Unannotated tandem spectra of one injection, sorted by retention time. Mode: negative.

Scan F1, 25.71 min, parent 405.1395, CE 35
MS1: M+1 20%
160.9982 / 0.03; 182.0186 / 0.02; 197.0951 / 1.00; 207.1859 / 0.04; 243.1541 / 0.03; 321.2346 / 0.03; 357.2863 / 0.03; 358.4176 / 0.04; 359.0230 / 0.29; 361.3944 / 0.03; 369.2707 / 0.04; 387.0839 / 0.06

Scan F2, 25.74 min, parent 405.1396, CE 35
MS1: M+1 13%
182.0688 / 0.02; 197.1039 / 1.00; 207.0342 / 0.04; 281.2079 / 0.03; 313.0719 / 0.02; 358.9677 / 0.36; 361.0400 / 0.07; 386.6830 / 0.03; 387.4433 / 0.03

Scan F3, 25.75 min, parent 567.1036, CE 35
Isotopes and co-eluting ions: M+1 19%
209.1234 / 0.09; 225.0365 / 0.06; 307.0584 / 0.09; 325.0115 / 0.03; 338.2110 / 0.09; 339.1783 / 1.00; 380.1558 / 0.02; 381.2174 / 0.30; 411.2014 / 0.05; 453.0569 / 0.03; 549.3091 / 0.03

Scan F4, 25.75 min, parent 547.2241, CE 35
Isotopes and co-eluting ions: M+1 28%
295.1198 / 0.15; 297.1937 / 0.09; 305.1812 / 0.22; 385.2131 / 0.10; 389.0849 / 0.07; 396.3532 / 0.10; 413.1779 / 0.15; 431.7339 / 0.29; 448.2736 / 0.08; 455.3759 / 0.09; 457.0386 / 0.11; 458.9713 / 0.08; 463.1289 / 0.14; 485.0094 / 0.13; 493.3804 / 0.08; 501.3475 / 1.00; 502.9863 / 0.42; 503.6121 / 0.08; 509.2993 / 0.32; 511.4643 / 0.11; 513.6630 / 0.11; 529.3188 / 0.30

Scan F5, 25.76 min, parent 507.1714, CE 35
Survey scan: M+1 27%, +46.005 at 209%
191.0316 / 0.09; 233.1110 / 0.07; 273.1955 / 0.05; 293.0196 / 1.00; 295.1353 / 0.03; 299.1999 / 0.03; 365.1194 / 0.03; 401.0135 / 0.02; 415.0798 / 0.03; 459.1744 / 0.94; 460.9842 / 0.07; 463.1618 / 0.05; 471.2511 / 0.26; 489.1621 / 0.74

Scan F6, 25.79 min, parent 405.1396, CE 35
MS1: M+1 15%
197.0960 / 1.00; 206.9908 / 0.02; 223.2556 / 0.02; 295.1183 / 0.02; 307.3778 / 0.05; 308.9528 / 0.03; 312.9784 / 0.02; 316.9960 / 0.03; 321.1902 / 0.03; 347.0390 / 0.03; 357.1616 / 0.06; 358.3822 / 0.03; 359.0148 / 0.43; 361.1206 / 0.06; 367.2803 / 0.05; 369.3702 / 0.05; 386.2298 / 0.05; 387.0791 / 0.05

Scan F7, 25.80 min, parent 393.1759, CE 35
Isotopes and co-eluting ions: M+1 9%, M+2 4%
129.0095 / 0.03; 175.0499 / 0.03; 178.9679 / 0.10; 219.1509 / 0.03; 234.2185 / 0.03; 243.0178 / 0.02; 263.2603 / 0.07; 289.1956 / 0.06; 295.0392 / 0.38; 295.7938 / 0.02; 307.0362 / 0.08; 309.2926 / 0.12; 321.3092 / 0.06; 325.3301 / 0.03; 347.1151 / 1.00; 349.0532 / 0.14; 357.2840 / 0.02; 375.2453 / 0.23

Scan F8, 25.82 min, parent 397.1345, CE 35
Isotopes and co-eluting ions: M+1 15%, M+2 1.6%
112.9694 / 0.17; 128.9541 / 0.07; 131.1113 / 0.04; 145.0778 / 0.02; 157.0890 / 0.11; 158.9532 / 0.06; 161.0124 / 0.18; 174.9836 / 0.20; 214.9196 / 0.04; 221.0638 / 0.47; 233.0608 / 0.05; 273.0817 / 0.02; 279.2580 / 0.07; 295.1547 / 0.05; 297.1526 / 0.07; 309.0984 / 0.04; 335.2383 / 0.12; 337.1872 / 0.50; 351.1744 / 0.18; 353.3883 / 0.05; 361.2585 / 0.04; 379.2668 / 1.00

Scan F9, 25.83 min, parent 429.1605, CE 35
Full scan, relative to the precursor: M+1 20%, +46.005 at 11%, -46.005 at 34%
383.1901 / 1.00; 411.2535 / 0.02

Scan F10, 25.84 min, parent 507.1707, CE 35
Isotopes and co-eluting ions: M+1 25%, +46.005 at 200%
233.1220 / 0.11; 272.8692 / 0.03; 293.0779 / 0.94; 340.8584 / 0.02; 389.2803 / 0.04; 459.2221 / 1.00; 461.2830 / 0.06; 463.2066 / 0.05; 471.2129 / 0.20; 489.2670 / 0.94

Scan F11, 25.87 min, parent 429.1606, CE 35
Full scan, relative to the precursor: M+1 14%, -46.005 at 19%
339.2245 / 0.02; 383.2928 / 1.00

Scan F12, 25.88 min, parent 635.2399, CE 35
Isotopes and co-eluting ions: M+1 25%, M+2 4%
295.0812 / 1.00; 371.1924 / 0.02; 413.2788 / 0.03; 470.3212 / 0.03; 501.3538 / 0.13; 547.0510 / 0.03; 555.3005 / 0.04; 589.1688 / 0.02; 591.3383 / 0.06; 615.5014 / 0.02; 617.3436 / 0.03

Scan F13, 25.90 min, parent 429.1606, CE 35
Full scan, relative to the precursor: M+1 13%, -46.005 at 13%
339.1991 / 0.02; 383.2019 / 1.00

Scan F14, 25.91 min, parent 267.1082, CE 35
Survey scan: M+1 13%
136.9531 / 0.10; 147.1464 / 0.03; 172.9960 / 0.03; 175.1235 / 0.05; 176.9281 / 0.08; 179.1126 / 0.47; 180.9544 / 0.07; 189.1416 / 0.03; 192.8067 / 0.06; 205.0391 / 0.03; 207.1536 / 0.15; 208.9674 / 0.03; 210.1043 / 0.02; 219.1343 / 0.03; 221.0927 / 1.00; 223.0433 / 0.61; 230.7423 / 0.04; 232.9096 / 0.06; 234.8861 / 0.03; 249.0508 / 0.40

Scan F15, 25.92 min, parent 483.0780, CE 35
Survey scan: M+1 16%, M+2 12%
199.1201 / 0.12; 233.0438 / 0.07; 265.0854 / 0.05; 287.1530 / 0.17; 327.1205 / 0.06; 329.2379 / 0.10; 353.0941 / 0.09; 355.0470 / 0.09; 361.2415 / 0.26; 372.3214 / 0.08; 373.2629 / 0.71; 399.2665 / 0.12; 405.1602 / 0.30; 416.2142 / 0.15; 417.1940 / 0.82; 421.1967 / 0.07; 437.2346 / 0.06; 438.3358 / 0.23; 439.1534 / 1.00; 449.1602 / 0.04; 464.2345 / 0.05; 465.1106 / 0.23

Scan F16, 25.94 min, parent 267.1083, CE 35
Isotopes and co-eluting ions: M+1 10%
100.0431 / 0.02; 120.9877 / 0.14; 130.8948 / 0.02; 161.0349 / 0.14; 179.1459 / 0.44; 183.2108 / 0.05; 193.1489 / 0.06; 195.2523 / 0.03; 207.0848 / 0.28; 219.9846 / 0.05; 221.0938 / 1.00; 222.2683 / 0.03; 223.1268 / 0.44; 223.8604 / 0.06; 227.2033 / 0.03; 247.1877 / 0.06; 249.2945 / 0.11; 252.1850 / 0.04

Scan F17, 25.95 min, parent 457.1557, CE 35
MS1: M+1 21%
351.0793 / 0.08; 369.1786 / 0.11; 411.0171 / 1.00

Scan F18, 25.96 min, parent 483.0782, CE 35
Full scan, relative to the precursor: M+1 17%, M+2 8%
199.0302 / 0.12; 233.0977 / 0.09; 287.1744 / 0.14; 327.1652 / 0.05; 329.2913 / 0.09; 353.0088 / 0.06; 355.2591 / 0.06; 361.1358 / 0.22; 372.1975 / 0.07; 373.2841 / 0.69; 395.0223 / 0.03; 399.1820 / 0.10; 405.0417 / 0.38; 416.2427 / 0.12; 417.2599 / 0.70; 421.3130 / 0.06; 437.1346 / 0.04; 438.1928 / 0.19; 439.1812 / 1.00; 449.1754 / 0.06; 464.2772 / 0.09; 465.2668 / 0.27

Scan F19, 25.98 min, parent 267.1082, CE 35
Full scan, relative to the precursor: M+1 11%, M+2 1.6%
120.9893 / 0.05; 131.0654 / 0.05; 136.8468 / 0.11; 169.0756 / 0.03; 175.0014 / 0.03; 179.1145 / 0.32; 180.9315 / 0.03; 194.7950 / 0.04; 207.0611 / 0.10; 221.0414 / 1.00; 223.1119 / 0.31; 231.1574 / 0.02; 239.0192 / 0.06; 249.3103 / 0.03

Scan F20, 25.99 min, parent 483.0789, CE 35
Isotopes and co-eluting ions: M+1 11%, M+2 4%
199.0563 / 0.09; 233.1008 / 0.07; 287.1548 / 0.13; 327.0967 / 0.08; 329.1987 / 0.09; 353.2665 / 0.12; 355.1904 / 0.05; 361.1660 / 0.27; 372.2399 / 0.09; 373.1870 / 0.67; 395.3552 / 0.06; 404.0854 / 0.07; 405.1646 / 0.20; 416.3386 / 0.18; 417.2228 / 0.72; 423.0374 / 0.05; 437.1564 / 0.08; 438.1937 / 0.20; 439.1564 / 1.00; 449.2069 / 0.09; 464.2486 / 0.05; 465.2098 / 0.28

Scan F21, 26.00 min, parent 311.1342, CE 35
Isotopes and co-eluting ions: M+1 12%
147.0927 / 0.20; 219.1480 / 0.26; 223.0756 / 0.02; 226.9618 / 0.02; 241.1849 / 0.03; 245.2439 / 0.10; 247.2318 / 0.17; 265.1087 / 1.00; 267.1788 / 0.12; 275.0012 / 0.03; 283.1973 / 0.02; 293.1461 / 0.07

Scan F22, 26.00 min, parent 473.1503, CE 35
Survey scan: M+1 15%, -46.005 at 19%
305.2971 / 0.03; 309.1649 / 0.02; 319.3579 / 0.04; 337.2100 / 0.04; 339.2361 / 0.07; 351.2031 / 0.04; 363.2820 / 0.03; 385.3838 / 0.02; 393.2000 / 0.15; 395.2959 / 0.02; 407.0947 / 0.02; 423.3691 / 0.04; 426.1089 / 0.04; 427.3323 / 1.00; 428.9815 / 0.04; 437.1838 / 0.04; 439.2473 / 0.13; 441.2794 / 0.05; 446.4698 / 0.03; 455.2274 / 0.20

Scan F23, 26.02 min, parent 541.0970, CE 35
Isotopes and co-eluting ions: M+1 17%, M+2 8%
199.0083 / 0.05; 257.1182 / 0.18; 327.2338 / 0.15; 345.1479 / 0.32; 361.1620 / 0.06; 377.2479 / 0.40; 387.2166 / 0.15; 411.1502 / 0.27; 413.2504 / 0.06; 431.2900 / 0.10; 437.2191 / 0.07; 439.2526 / 0.15; 457.2331 / 0.38; 463.3150 / 0.08; 465.2736 / 0.06; 474.3411 / 0.07; 475.3196 / 1.00; 489.2157 / 0.30; 505.0533 / 0.06; 507.2513 / 0.53; 522.5346 / 0.17; 523.2674 / 0.88

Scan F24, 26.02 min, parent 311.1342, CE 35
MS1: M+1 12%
145.0556 / 0.05; 147.0443 / 0.34; 180.9220 / 0.03; 219.1227 / 0.59; 245.2357 / 0.12; 247.2718 / 0.33; 248.8718 / 0.02; 251.1398 / 0.02; 265.1609 / 1.00; 267.0694 / 0.18; 275.0672 / 0.05; 293.1408 / 0.03

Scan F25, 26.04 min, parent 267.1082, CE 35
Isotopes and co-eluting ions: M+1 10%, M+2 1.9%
119.8543 / 0.06; 148.9548 / 0.17; 178.9475 / 0.17; 179.9462 / 0.05; 183.0694 / 0.14; 200.8802 / 0.09; 208.0946 / 0.06; 209.8789 / 0.18; 220.1566 / 0.15; 222.0770 / 0.27; 223.0613 / 0.19; 223.9090 / 0.22; 225.1007 / 1.00; 226.9913 / 0.09; 249.2354 / 0.04; 253.0877 / 0.10

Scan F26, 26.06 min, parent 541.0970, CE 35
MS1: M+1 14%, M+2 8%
199.0209 / 0.07; 257.1252 / 0.14; 275.1462 / 0.05; 327.1948 / 0.13; 345.2460 / 0.26; 377.1904 / 0.34; 387.3251 / 0.16; 399.1828 / 0.06; 411.1671 / 0.33; 413.1340 / 0.08; 431.2610 / 0.08; 439.2065 / 0.16; 457.2668 / 0.38; 463.2445 / 0.07; 465.0960 / 0.09; 475.2448 / 1.00; 489.2591 / 0.25; 495.3722 / 0.05; 505.1086 / 0.08; 507.1728 / 0.62; 521.9944 / 0.06; 523.2294 / 0.87

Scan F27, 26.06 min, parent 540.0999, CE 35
199.0605 / 0.06; 256.0388 / 0.11; 257.1515 / 0.07; 326.1854 / 0.08; 344.1682 / 0.17; 345.3019 / 0.06; 376.1700 / 0.26; 377.2691 / 0.05; 386.1305 / 0.17; 398.1761 / 0.06; 410.1345 / 0.22; 411.1690 / 0.06; 430.3261 / 0.09; 436.2006 / 0.07; 438.1277 / 0.12; 444.2196 / 0.06; 456.1456 / 0.35; 474.2656 / 1.00; 488.1877 / 0.20; 504.2130 / 0.09; 506.2259 / 0.61; 522.2109 / 0.99

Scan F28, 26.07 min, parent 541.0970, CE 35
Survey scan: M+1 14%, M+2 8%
257.0990 / 0.15; 327.2130 / 0.13; 345.2086 / 0.30; 346.2565 / 0.18; 377.1967 / 0.36; 378.2589 / 0.36; 387.1988 / 0.13; 388.3247 / 0.18; 411.1306 / 0.28; 412.2725 / 0.21; 439.2485 / 0.16; 440.2653 / 0.13; 457.2509 / 0.28; 458.2764 / 0.38; 475.2265 / 0.97; 476.2379 / 1.00; 489.1435 / 0.22; 490.2424 / 0.26; 507.2191 / 0.52; 508.1782 / 0.60; 523.1419 / 0.84; 524.2490 / 1.00

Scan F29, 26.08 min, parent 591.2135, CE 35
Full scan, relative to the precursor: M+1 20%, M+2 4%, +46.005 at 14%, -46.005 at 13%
295.2026 / 1.00; 334.1459 / 0.07; 357.0515 / 0.14; 359.2551 / 0.10; 398.2613 / 0.07; 435.1927 / 0.06; 453.1639 / 0.08; 460.3729 / 0.10; 461.0955 / 0.37; 463.2946 / 0.10; 475.0917 / 0.06; 478.4511 / 0.22; 479.0900 / 0.09; 487.2853 / 0.11; 491.3598 / 0.10; 495.2675 / 0.07; 503.4876 / 0.08; 527.4680 / 0.07; 561.2758 / 0.07; 573.3166 / 0.98; 574.3580 / 0.14; 575.5447 / 0.24

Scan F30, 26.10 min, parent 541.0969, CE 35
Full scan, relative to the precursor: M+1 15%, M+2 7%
257.1371 / 0.15; 275.1559 / 0.08; 327.1794 / 0.17; 345.1702 / 0.29; 377.1501 / 0.29; 387.1934 / 0.15; 399.2043 / 0.06; 411.0258 / 0.34; 431.3132 / 0.06; 439.2305 / 0.13; 457.1859 / 0.41; 463.2022 / 0.08; 465.2169 / 0.06; 474.1582 / 0.09; 475.2356 / 1.00; 489.1375 / 0.30; 495.4039 / 0.05; 505.3486 / 0.07; 506.5047 / 0.09; 507.1985 / 0.43; 522.3272 / 0.09; 523.1575 / 0.79

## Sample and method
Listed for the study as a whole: Petroselinum crispum, blank sample
Instrument: LTQ-FT (Thermo Fisher Scientific)
Sample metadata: organism: Petroselinum crispum; tissue: shoot; treatment: cultivation shelf grown, 15N labeled
Project: LC-MS analysis of parsley
Repository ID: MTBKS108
